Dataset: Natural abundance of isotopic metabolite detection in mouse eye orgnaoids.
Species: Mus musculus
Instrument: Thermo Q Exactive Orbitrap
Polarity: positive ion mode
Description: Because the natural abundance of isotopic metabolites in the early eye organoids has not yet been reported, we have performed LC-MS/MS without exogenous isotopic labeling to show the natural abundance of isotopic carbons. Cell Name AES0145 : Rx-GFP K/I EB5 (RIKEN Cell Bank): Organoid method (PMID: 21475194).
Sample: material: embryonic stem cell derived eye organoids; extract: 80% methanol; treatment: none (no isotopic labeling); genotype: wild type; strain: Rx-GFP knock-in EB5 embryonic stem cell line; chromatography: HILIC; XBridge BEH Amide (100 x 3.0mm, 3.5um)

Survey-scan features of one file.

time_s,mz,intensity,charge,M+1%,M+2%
588,123.0782,2.7e5,-,-,-
588,351.9591,2.5e5,-,-,-
588,420.9571,2.4e5,-,-,-
588,294.9571,2.3e5,-,-,-
588,323.9644,2.2e5,-,-,-
588,161.0911,1.8e5,-,-,-
588,491.9054,1.7e5,-,-,-
588,138.9467,1.2e5,-,-,-
588,235.9305,1.2e5,-,-,-
588,114.0703,9.7e4,-,-,-
588,61.0286,8.7e4,-,-,-
588,149.0820,8.5e4,-,-,-
590,233.9329,5.1e5,-,-,-
590,136.9458,3.5e5,-,-,-
590,132.0977,2.3e5,-,-,-
590,199.9735,1.6e5,-,-,-
590,122.0753,1.5e5,-,-,-
590,116.0748,1.2e5,-,-,-
590,187.1261,1.1e5,-,-,-
592,607.9814,1.3e5,-,-,-
592,499.9664,1.1e5,-,-,-
592,344.9497,1.0e5,-,-,-
592,196.9740,9.3e4,-,-,-
592,421.9410,9.0e4,-,-,-
593,450.9676,7.6e5,-,-,-
593,295.9517,7.5e5,-,-,-
593,510.0048,5.8e5,-,-,-
593,240.0115,4.9e5,-,-,-
593,548.9448,3.0e5,-,-,-
593,452.9656,2.5e5,-,-,-
593,667.0173,1.8e5,-,-,-
593,512.0026,1.8e5,-,-,-
593,299.0483,1.7e5,-,-,-
593,132.0771,1.7e5,-,-,-
593,133.0688,1.4e5,-,-,-
593,452.9470,1.3e5,-,-,-
593,277.9679,1.2e5,-,-,-
593,242.0095,1.2e5,-,-,-
593,390.9464,1.0e5,-,-,-
593,324.9782,9.6e4,-,-,-
595,202.0557,3.9e5,-,-,-
595,269.9095,3.3e5,-,-,-
595,195.9696,2.1e5,-,-,-
595,271.9070,1.9e5,-,-,-
595,170.0324,1.6e5,-,-,-
595,326.9783,1.4e5,-,-,-
595,346.0460,1.2e5,-,-,-
595,90.0578,1.1e5,-,-,-
597,434.9936,5.9e5,-,-,-
597,494.0307,5.2e5,-,-,-
597,81.9878,4.4e5,-,-,-
597,152.0219,3.0e5,-,-,-
597,473.9336,2.7e5,-,-,-
597,377.9543,2.2e5,-,-,-
597,532.9706,2.0e5,-,-,-
597,193.1188,1.7e5,-,-,-
597,307.0062,1.6e5,-,-,-
597,118.0906,1.5e5,-,-,-
597,77.0724,1.4e5,-,-,-
597,251.9672,1.3e5,-,-,-
598,478.0569,5.5e5,-,-,-
598,160.9011,4.7e5,-,-,-
598,78.9556,4.3e5,-,-,-
598,248.9535,3.2e5,-,-,-
598,516.9968,2.6e5,-,-,-
598,217.9590,2.5e5,-,-,-
598,132.1307,2.2e5,-,-,-
598,102.0928,1.7e5,-,-,-
598,180.0110,1.7e5,-,-,-
598,307.9903,1.6e5,-,-,-
600,419.0197,6.6e5,-,-,-
600,151.9509,5.7e5,-,-,-
600,462.0831,5.6e5,-,-,-
600,262.9774,3.2e5,-,-,-
600,361.9803,2.9e5,-,-,-
600,258.9356,1.8e5,-,-,-
600,228.0992,1.3e5,-,-,-
601,441.9856,7.9e5,-,-,-
601,96.9217,5.0e5,-,-,-
601,178.0239,4.8e5,-,-,-
601,485.0487,4.7e5,-,-,-
601,523.9887,4.5e5,-,-,-
601,446.1091,4.3e5,-,-,-
601,480.9256,4.2e5,-,-,-
601,176.0083,3.9e5,-,-,-
601,501.0230,3.8e5,-,-,-
601,153.9906,3.7e5,-,-,-
601,330.9562,3.7e5,-,-,-
601,153.9868,3.6e5,-,-,-
601,224.0376,3.3e5,-,-,-
601,235.9933,3.1e5,-,-,-
601,313.9983,3.1e5,-,-,-
601,164.0220,2.9e5,-,-,-
601,152.9748,2.4e5,-,-,-
601,315.9567,2.3e5,-,-,-
601,292.0164,2.3e5,-,-,-
601,181.9648,2.2e5,-,-,-
601,344.9806,2.2e5,-,-,-
601,231.9955,1.8e5,-,-,-
601,94.5454,1.1e5,-,-,-
603,144.9273,6.3e5,-,-,-
603,161.9925,3.5e5,-,-,-
603,567.0514,2.6e5,-,-,-
603,359.0196,2.5e5,-,-,-
603,605.9910,2.0e5,-,-,-
603,275.0585,1.7e5,-,-,-
603,441.0217,1.4e5,-,-,-
603,98.9187,1.2e5,-,-,-
605,469.0748,8.0e5,-,-,-
605,261.0431,7.1e5,-,-,-
605,590.0174,6.3e5,-,-,-
605,232.9795,5.5e5,-,-,-
605,546.9547,5.0e5,-,-,-
605,276.0425,4.7e5,-,-,-
605,633.0799,4.5e5,-,-,-
605,220.0194,3.7e5,-,-,-
605,242.9614,3.4e5,-,-,-
605,308.9332,2.9e5,-,-,-
605,628.9564,2.6e5,-,-,-
605,268.0139,2.0e5,-,-,-
606,298.0245,7.0e5,-,-,-
606,551.0783,6.6e5,-,-,-
606,205.0557,6.2e5,-,-,-
606,425.0486,6.0e5,-,-,-
606,396.9850,5.0e5,-,-,-
606,672.0199,4.9e5,-,-,-
606,358.0452,4.4e5,-,-,-
606,507.0518,4.4e5,-,-,-
606,589.0542,3.1e5,-,-,-
606,754.0217,3.1e5,-,-,-
606,440.0476,2.6e5,-,-,-
606,242.0001,2.6e5,-,-,-
606,478.9880,2.3e5,-,-,-
606,218.1585,2.3e5,-,-,-
606,797.0841,2.2e5,-,-,-
606,836.0242,2.1e5,-,-,-
606,715.0826,2.1e5,-,-,-
606,175.0340,1.8e5,-,-,-
606,317.9928,1.5e5,-,-,-
606,560.9907,1.4e5,-,-,-
606,307.9701,1.4e5,-,-,-
606,522.0516,1.4e5,-,-,-
606,390.9361,1.3e5,-,-,-
606,114.0927,1.3e5,-,-,-
606,189.1327,1.2e5,-,-,-
608,104.9884,5.9e5,-,-,-
608,465.9545,1.1e5,-,-,-
609,671.0575,2.4e5,-,-,-
609,132.1305,2.1e5,-,-,-
609,139.0977,1.1e5,-,-,-
611,186.9882,7.7e5,-,-,-
611,380.0274,2.5e5,-,-,-
611,532.9804,2.3e5,-,-,-
611,627.9938,2.2e5,-,-,-
611,753.0573,2.1e5,-,-,-
611,845.0202,1.4e5,-,-,-
611,146.0140,1.3e5,-,-,-
613,128.0704,6.8e5,-,-,-
613,80.9478,5.3e5,-,-,-
613,216.0217,4.5e5,-,-,-
613,266.0552,4.3e5,-,-,-
613,96.9217,3.0e5,-,-,-
613,217.9799,2.9e5,-,-,-
613,545.9918,2.2e5,-,-,-
613,620.0448,2.2e5,-,-,-
613,162.9506,2.2e5,-,-,-
613,242.0372,2.2e5,-,-,-
613,462.0303,2.0e5,-,-,-
613,143.1184,1.9e5,-,-,-
613,777.9897,1.4e5,-,-,-
614,160.0343,6.9e5,-,-,-
614,381.9856,5.0e5,-,-,-
614,820.0508,5.0e5,-,-,-
614,285.0120,4.9e5,-,-,-
614,246.9507,4.3e5,-,-,-
614,244.0528,4.3e5,-,-,-
614,858.9898,4.2e5,-,-,-
614,326.9564,3.9e5,-,-,-
614,250.0813,3.5e5,-,-,-
614,408.9593,3.2e5,-,-,-
614,165.9908,3.2e5,-,-,-
614,490.9624,2.2e5,-,-,-
614,260.9279,2.2e5,-,-,-
614,123.0403,2.0e5,-,-,-
614,324.0402,2.0e5,-,-,-
614,504.0775,1.9e5,-,-,-
614,269.0217,1.6e5,-,-,-
614,408.0586,1.6e5,-,-,-
616,463.9887,3.3e5,-,-,-
616,389.9964,2.6e5,-,-,-
616,173.0297,2.4e5,-,-,-
616,351.0235,1.9e5,-,-,-
616,390.0101,1.3e5,-,-,-
618,456.0395,6.6e5,-,-,-
618,329.0064,6.0e5,-,-,-
618,300.0119,3.3e5,-,-,-
618,145.1337,3.0e5,-,-,-
618,241.9648,2.4e5,-,-,-
618,332.0842,2.4e5,-,-,-
618,105.0385,2.4e5,-,-,-
